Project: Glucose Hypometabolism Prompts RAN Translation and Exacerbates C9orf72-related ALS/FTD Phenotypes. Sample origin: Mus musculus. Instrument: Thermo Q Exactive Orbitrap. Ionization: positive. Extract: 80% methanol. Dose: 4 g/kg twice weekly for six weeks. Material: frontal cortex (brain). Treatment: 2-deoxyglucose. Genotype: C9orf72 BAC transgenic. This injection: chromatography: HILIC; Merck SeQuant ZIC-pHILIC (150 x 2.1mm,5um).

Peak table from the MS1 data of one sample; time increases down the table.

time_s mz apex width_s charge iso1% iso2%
1017 351.936 4.4e4 94 - - -
1017 375.936 2.8e4 91 - - -
1019 339.969 3.0e4 94 - - -
1023 155.053 3.4e4 87 - - -
1025 222.000 5.9e4 164 - - -
1025 234.917 2.7e4 78 - - -
1026 166.113 2.7e4 35 - - -
1027 128.081 7.4e4 112 - - -
1027 146.165 4.5e4 79 - - -
1029 173.077 3.3e4 35 - - -
1030 185.114 7.6e4 111 - - -
1033 100.075 2.0e5 372 - - -
1034 168.945 6.2e4 85 - - -
1034 210.956 2.5e4 85 - - -
1036 128.953 4.0e5 95 - - -
1036 181.162 1.3e5 370 - - -
1036 204.044 8.0e4 130 - - -
1036 144.927 6.0e4 100 - - -
1036 393.296 5.6e4 93 - - -
1036 163.125 4.9e4 111 - - -
1036 322.909 3.8e4 103 - - -
1037 136.021 6.1e4 54 - - -
1037 257.099 3.5e4 40 - - -
1038 124.039 8.7e4 366 - - -
1038 186.995 4.2e4 90 - - -
1041 275.977 5.4e4 132 - - -
1041 452.879 5.0e4 91 - - -
1041 153.065 4.2e4 61 - - -
1044 161.070 4.2e4 327 - - -
1044 239.027 2.8e4 166 - - -
1044 106.971 2.6e4 102 - - -
1045 198.000 7.0e4 140 - - -
1045 106.045 3.4e4 120 - - -
1045 418.891 2.9e4 90 - - -
1046 104.992 7.1e4 94 - - -
1046 235.080 5.2e4 89 - - -
1048 90.091 1.6e5 373 - - -
1049 96.044 1.6e5 372 - - -
1049 203.060 1.1e5 129 - - -
1049 139.086 8.1e4 370 - - -
1049 236.072 4.1e4 35 - - -
1049 258.021 3.9e4 104 - - -
1049 211.096 3.8e4 320 - - -
1049 245.070 3.5e4 99 - - -
1050 250.050 9.3e4 90 - - -
1050 264.010 5.6e4 149 - - -
1050 293.988 5.1e4 138 - - -
1050 346.981 3.0e4 134 - - -
1052 344.057 9.5e4 7 - - -
1052 240.011 7.4e4 139 - - -
